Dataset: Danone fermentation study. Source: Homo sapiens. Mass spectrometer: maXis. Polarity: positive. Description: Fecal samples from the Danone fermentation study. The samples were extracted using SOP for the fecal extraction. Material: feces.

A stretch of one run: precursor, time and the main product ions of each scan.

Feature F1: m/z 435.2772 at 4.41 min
435.2713(100) 433.2613(26) 433.2226(11) 247.1682(10) 397.0711(10) 239.1091(9) 203.1284(9) 171.1132(9) 430.7757(8) 127.0723(7) 405.9552(7) 419.1985(7) 433.0852(7) 191.0690(7)

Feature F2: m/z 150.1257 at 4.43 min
150.1286(100) 135.1030(17) 105.0332(14) 134.0961(3) 95.0554(3) 135.9663(2) 104.0093(2)

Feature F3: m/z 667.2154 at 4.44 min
353.0999(100) 337.1022(49) 338.1027(16) 354.0985(15) 265.1467(6) 425.0255(5) 171.1075(5) 355.1001(5) 517.2353(5) 664.2057(5) 452.1352(4) 352.4293(4) 485.3576(4) 408.1675(4)

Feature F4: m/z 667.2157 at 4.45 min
353.0972(100) 337.1036(33) 354.1000(25) 338.1160(7) 354.2354(4) 664.3478(3) 414.2512(3) 110.0161(3) 665.3531(3) 503.3891(3) 142.9495(3) 665.4035(3) 443.2386(2) 215.0310(2)

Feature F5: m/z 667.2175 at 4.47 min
353.0996(100) 337.1021(42) 354.1049(12) 338.0935(11) 579.6686(10) 665.2007(10) 664.3737(7) 312.1209(7) 228.0174(6) 213.1176(6) 372.0443(6) 253.8977(6) 505.2448(6) 631.5872(5)

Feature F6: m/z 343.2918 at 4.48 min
240.2336(100) 163.0741(95) 241.2393(19) 105.0322(17) 215.0220(11) 164.0725(9) 189.1081(8) 240.1870(7) 185.1334(7) 319.8845(7) 163.0488(6) 147.1173(5) 204.9326(4) 329.0847(4)

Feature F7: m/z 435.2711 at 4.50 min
435.2738(100) 433.2498(21) 377.2423(9) 319.1837(8) 159.0585(8) 263.0785(8) 433.2903(7) 227.1260(6) 293.1700(6) 302.1555(6) 123.0095(6) 135.9998(6) 401.2814(6) 133.0999(5)

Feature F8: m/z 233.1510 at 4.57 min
233.1501(100) 105.0326(11) 179.0392(9) 190.0739(8) 102.0064(7) 172.9172(6) 191.1650(6) 215.0210(6) 207.0497(4)

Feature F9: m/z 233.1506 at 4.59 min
233.1503(100) 105.0332(26) 213.1146(11) 83.0844(10) 132.0756(9) 214.9834(9) 203.0693(8) 219.0210(8) 116.0027(7) 168.9457(7) 133.9681(7) 127.1105(6) 171.9414(6) 173.9577(6)

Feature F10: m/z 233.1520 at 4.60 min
233.1502(100) 223.0461(15) 207.0503(12) 151.1166(12) 169.9871(11) 123.0816(9)

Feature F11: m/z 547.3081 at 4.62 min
337.1026(100) 338.1056(17) 401.2209(13) 545.3586(11) 175.0972(9) 233.0749(9) 387.1992(9) 245.1442(8) 125.0587(7) 293.1716(7) 511.2958(7) 339.1081(7) 427.1995(7) 545.2891(7)

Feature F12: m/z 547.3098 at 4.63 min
337.1036(100) 338.1095(33) 359.2063(30) 529.3021(17) 387.1727(17) 234.0825(16) 369.2264(16) 233.0786(15) 227.1262(14) 545.3214(14) 545.2762(14) 406.4052(13) 545.3531(12) 277.1737(11)

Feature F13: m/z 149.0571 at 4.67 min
149.0601(100) 135.1046(13) 105.0306(10) 122.0945(3) 134.9845(3) 124.0130(2)

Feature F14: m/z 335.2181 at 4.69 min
335.2203(100) 333.2087(10) 333.1704(9) 150.0614(7) 315.0414(7) 149.0579(6) 196.7644(6) 279.1149(5) 93.0690(5) 175.1118(5) 186.9608(5) 280.9016(5) 121.0954(4) 129.1020(4)

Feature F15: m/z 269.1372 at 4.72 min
269.1376(100) 267.1563(11) 119.0889(7) 167.1093(6) 149.0543(5) 150.8687(5) 131.0487(5) 99.0818(5) 125.0577(5) 185.1034(5) 191.0384(4) 219.0480(4) 181.0420(4) 214.9509(4)

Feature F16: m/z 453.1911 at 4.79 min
453.1877(100) 451.2618(12) 400.1749(10) 419.3388(9) 451.0983(9) 171.0780(9) 143.0587(9) 169.0542(8) 153.0924(8) 319.2063(8) 198.9478(8) 249.1474(8) 133.0659(7) 357.1945(7)

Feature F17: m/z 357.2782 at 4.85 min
357.2749(100) 149.1309(18) 215.1774(18) 339.2674(15) 121.1021(11) 163.0761(10) 135.1201(9) 149.0599(9) 201.1656(9) 301.2194(9) 355.2563(8) 147.1143(8) 261.1918(8) 105.0330(7)

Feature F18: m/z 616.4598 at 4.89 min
616.4621(100) 613.3021(84) 337.0959(51) 369.1400(46) 338.0516(41) 189.1122(35) 425.3120(35) 125.0971(34) 288.1041(33) 302.1884(32) 414.8155(32) 614.3120(32) 121.0983(31) 533.3289(30)

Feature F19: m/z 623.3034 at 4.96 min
621.4196(100) 623.3018(87) 279.2288(15) 621.3157(15) 510.2567(11) 233.0864(10) 217.0869(10) 597.8324(10) 620.3633(10) 324.1117(10) 471.1473(10) 495.2576(10) 253.1657(9) 262.1211(9)

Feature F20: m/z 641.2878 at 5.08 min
641.2824(100) 263.0783(46) 453.1817(37) 337.1035(32) 245.0641(31) 639.3310(23) 324.1380(18) 228.1251(18) 227.0622(17) 325.1374(15) 454.1805(14) 639.2796(12) 171.0972(12) 181.1241(12)

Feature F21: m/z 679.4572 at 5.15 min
679.4667(100) 365.1360(81) 337.1037(72) 366.1337(17) 338.1106(15) 677.4336(12) 243.1037(8) 339.1085(8) 365.0969(7) 677.3499(7) 365.0223(6) 486.2167(5) 521.2639(5) 227.1299(4)

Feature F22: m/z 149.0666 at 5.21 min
105.0348(100) 135.1037(99) 134.1021(27) 138.0931(24) 112.9849(16)

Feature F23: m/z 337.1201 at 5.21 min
335.2198(100) 335.1794(5) 335.1599(5) 103.9124(5) 140.9986(5) 215.0264(4) 115.9580(4)

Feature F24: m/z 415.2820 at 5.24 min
415.2849(100) 149.0568(20) 357.2820(18) 413.2820(9) 375.2855(9) 319.1361(7) 123.0839(6) 374.3078(6) 177.1069(5) 413.1862(5) 105.0446(5) 162.1396(5) 239.1935(5) 408.1921(5)

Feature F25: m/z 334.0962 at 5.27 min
149.0594(100) 334.0970(25) 150.0632(18) 105.0334(15) 215.0232(5) 197.0119(5) 179.0015(2)

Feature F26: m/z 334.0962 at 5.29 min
149.0591(100) 334.0956(33) 105.0333(17) 150.0628(15) 197.0120(4) 215.0231(4)

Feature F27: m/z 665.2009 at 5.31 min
337.1025(100) 338.1082(23) 353.0804(18) 351.0903(9) 149.0580(7) 351.1273(6) 663.4001(5) 347.1839(5) 337.2301(3) 155.0978(3) 662.4178(3) 194.9374(3) 260.0809(3) 337.3227(3)

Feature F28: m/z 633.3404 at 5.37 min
337.1046(100) 338.1032(13) 319.2245(10) 320.2289(5) 449.2252(5) 365.1425(4) 327.7862(4) 337.0504(4) 173.0976(4) 394.1037(4) 361.2380(4) 407.2280(3) 122.0584(3) 253.1366(3)

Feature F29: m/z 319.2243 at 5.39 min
319.2265(100) 263.2351(21) 151.0637(17) 297.1736(14) 303.2706(13) 150.0636(11) 299.2713(11) 293.0233(10) 147.0837(8) 171.1395(8) 281.2538(8) 246.0556(8) 273.1756(8) 186.1090(7)

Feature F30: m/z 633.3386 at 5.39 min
337.1062(100) 338.1091(25) 319.2245(20) 339.1090(8) 143.1147(6) 319.1732(6) 550.6668(5) 441.2527(5) 474.7557(5) 365.1320(5) 198.9149(4) 298.0862(4) 338.1987(4) 402.1100(4)

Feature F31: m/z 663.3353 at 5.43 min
337.1055(100) 663.3314(67) 366.1217(10) 365.1418(7) 338.0947(7) 411.1435(6) 438.2658(6) 353.0825(6) 437.2185(6) 659.6551(6) 650.5403(5) 475.2251(5) 281.1619(5) 302.9497(5)

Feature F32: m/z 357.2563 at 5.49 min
163.0753(100) 355.1982(78) 355.2823(67) 312.9203(59) 325.1445(57) 185.1281(56) 278.8626(56) 137.1354(54) 230.0144(54) 175.1104(52) 355.2448(52) 147.1227(43) 279.1955(41) 339.2023(41)

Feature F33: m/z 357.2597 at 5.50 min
357.2637(100) 355.2779(13) 355.1939(6) 219.1455(5) 355.3290(5) 123.0829(4) 230.1105(4) 349.0357(4) 289.1077(4) 106.0369(4) 191.0772(4) 266.2105(4) 119.0869(4) 95.0815(3)

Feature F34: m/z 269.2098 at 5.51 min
269.2076(100) 181.0858(14) 109.0675(7) 250.1357(7) 111.9844(7) 164.9294(7) 255.0410(7) 173.0617(6) 252.9298(6) 105.0318(5)

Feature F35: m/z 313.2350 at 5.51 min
149.0598(100) 313.2341(55) 105.0323(12) 293.2088(9) 150.0623(8) 261.2253(5) 311.2173(5) 295.2300(5) 141.1229(4) 79.0759(4) 91.9721(4) 195.0184(4) 277.2113(4) 149.0961(3)

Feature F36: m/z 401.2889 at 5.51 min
401.2877(100) 399.2998(15) 163.1143(5) 353.2096(5) 151.0793(4) 171.0963(4) 339.1845(4) 260.9489(4) 381.2239(4) 321.2540(4) 373.2089(4) 381.0430(4) 385.2794(4) 259.1664(3)

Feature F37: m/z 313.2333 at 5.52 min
313.2345(100) 149.0595(76) 293.2112(12) 105.0327(9) 150.0643(7) 253.1434(6) 177.1309(3) 83.0862(3) 107.0831(3) 279.2275(3) 163.1165(3) 159.1107(3) 258.0881(3) 273.1359(2)

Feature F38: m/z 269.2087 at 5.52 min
269.2074(100) 208.9968(6) 245.0438(5) 133.1019(4) 187.1430(4) 251.2000(4) 152.1098(3) 220.8716(3) 252.2338(3)

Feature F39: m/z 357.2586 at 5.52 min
357.2614(100) 355.2804(19) 333.1443(7) 221.0998(6) 249.0602(6) 189.1145(6) 85.0594(5) 164.9136(5) 170.1631(5) 227.8716(5) 351.8711(5) 282.2746(5) 355.2460(5) 121.1000(4)

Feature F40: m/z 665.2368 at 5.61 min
351.1196(100) 337.1028(83) 352.1211(20) 663.4276(17) 338.1050(16) 663.3406(12) 337.0716(12) 351.2197(9) 426.2213(7) 265.1368(6) 135.1042(6) 241.0694(6) 646.4407(6) 333.1275(6)

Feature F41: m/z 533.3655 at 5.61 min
533.3666(100) 531.3669(11) 531.2561(6) 531.3259(5) 369.2015(4) 346.1823(4) 419.2324(4) 315.1507(3) 385.2020(3) 323.1931(3) 408.0818(3) 161.0980(3) 530.2864(3) 139.0214(2)

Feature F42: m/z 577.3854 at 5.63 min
577.3930(100) 365.1388(12) 337.1085(9) 338.1155(8) 575.3303(8) 86.0696(7) 366.1466(7) 276.1217(6) 574.4421(6) 458.2545(5) 574.3469(5) 309.2300(5) 398.9326(5) 183.0932(5)

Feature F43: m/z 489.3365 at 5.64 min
489.3386(100) 487.2675(7) 132.1052(5) 403.7606(4) 487.3459(4) 106.0404(4) 133.1013(4) 448.9239(4) 175.0726(3) 342.0620(3) 443.2051(3) 125.0568(3) 125.0847(3) 181.0609(3)

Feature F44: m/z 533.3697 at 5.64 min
533.3682(100) 531.3626(19) 531.2850(8) 149.0646(5) 173.1186(4) 337.0985(4) 389.6653(4) 307.1139(4) 124.0586(4) 515.3787(4) 530.3755(3) 377.7166(3) 282.0523(3) 366.0394(3)

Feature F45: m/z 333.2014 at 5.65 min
149.0602(100) 331.1946(18) 150.0642(16) 266.8853(9) 139.0927(8) 293.0356(8) 247.1645(6) 249.1279(6) 261.2209(6) 195.0988(5) 231.1269(5) 285.0642(5) 235.0954(4) 197.0163(4)

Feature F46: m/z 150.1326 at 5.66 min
135.1040(100) 105.0319(56) 134.0964(24) 106.0360(10) 133.1113(10) 121.0259(10) 77.0396(9) 136.1042(7)

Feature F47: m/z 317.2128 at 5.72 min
149.0601(100) 150.0633(32) 317.2101(12) 105.0324(9) 283.2509(4) 294.9033(3) 148.9329(3) 165.0806(3) 222.8917(3) 101.0712(3) 106.0356(2) 198.0650(2) 276.1449(2) 279.2367(2)

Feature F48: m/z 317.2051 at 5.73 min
149.0588(100) 317.2038(17) 150.0636(15) 105.0316(9) 150.0362(4) 297.0909(4) 275.0590(3) 218.1055(3) 315.1678(3) 106.0373(3) 151.0994(3) 315.2447(3) 137.1300(3) 297.2311(3)

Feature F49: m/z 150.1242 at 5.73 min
150.1273(100) 135.1037(17) 134.0978(4) 136.1067(2) 105.0355(2) 122.0938(1) 106.0357(1) 105.0142(1)

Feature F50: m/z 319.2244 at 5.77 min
319.2288(100) 301.2083(18) 317.2113(15) 166.9131(11) 137.0934(10) 151.0661(10) 187.1195(9) 150.0492(8) 185.0497(7) 216.9707(7) 225.0406(7) 207.0748(7) 250.0936(7) 252.9182(7)

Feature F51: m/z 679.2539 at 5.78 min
337.1050(100) 365.1358(63) 338.1096(20) 366.1378(14) 339.1073(6) 367.1426(3)

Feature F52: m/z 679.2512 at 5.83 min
337.1028(100) 365.1345(63) 338.1094(19) 366.1401(14) 339.1109(3) 676.9100(2)

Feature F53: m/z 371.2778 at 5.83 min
371.2774(100) 208.1231(10) 133.1025(9) 300.1903(7) 295.1262(6) 369.2583(6) 369.2805(6) 267.1634(5) 270.0851(5) 311.2549(5) 369.3863(5) 284.3463(5) 237.2272(5) 250.9697(4)

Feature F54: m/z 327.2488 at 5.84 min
327.2489(100) 159.1225(13) 184.0912(10) 299.1476(9) 325.3171(8) 170.9958(7) 266.0894(7) 125.0930(7) 193.0951(7) 276.1976(6) 173.1266(5) 310.2950(5) 325.2561(5)

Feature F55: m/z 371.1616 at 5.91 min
371.1624(100) 369.2401(25) 355.0923(21) 122.1087(18) 346.9814(18) 99.9711(17) 283.2588(15) 316.9006(15) 318.0800(15) 273.1095(14) 227.1653(13) 255.0404(13) 266.0766(12)

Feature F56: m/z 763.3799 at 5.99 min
421.2334(100) 365.1342(21) 422.2379(18) 419.1815(9) 366.1375(6) 321.1466(5) 322.1496(4) 420.1870(3) 423.2393(3) 146.9808(2)

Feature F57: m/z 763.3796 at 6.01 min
421.2324(100) 365.1352(28) 422.2348(17) 419.1834(13) 321.1457(12) 366.1423(6) 423.2340(4) 421.1682(4) 423.0877(3) 420.1827(2)

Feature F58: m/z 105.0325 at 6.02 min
105.0334(100) 95.0482(16) 77.0400(15) 78.0455(3)

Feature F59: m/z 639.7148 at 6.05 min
639.7121(100) 638.0578(31) 365.1382(12) 632.3865(12) 343.2183(11) 177.1090(11) 637.7314(10) 133.0838(9) 371.1694(8) 206.7795(7) 243.1498(6) 254.1487(6) 121.0606(6) 232.1312(6)

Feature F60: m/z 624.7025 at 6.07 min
624.7020(100) 623.0520(18) 365.1396(13) 133.0832(11) 177.1119(8) 87.0458(8) 124.0837(7) 311.2005(7) 89.0608(6) 199.0936(6) 366.1442(5) 622.6990(5) 451.2335(5) 622.3953(5)
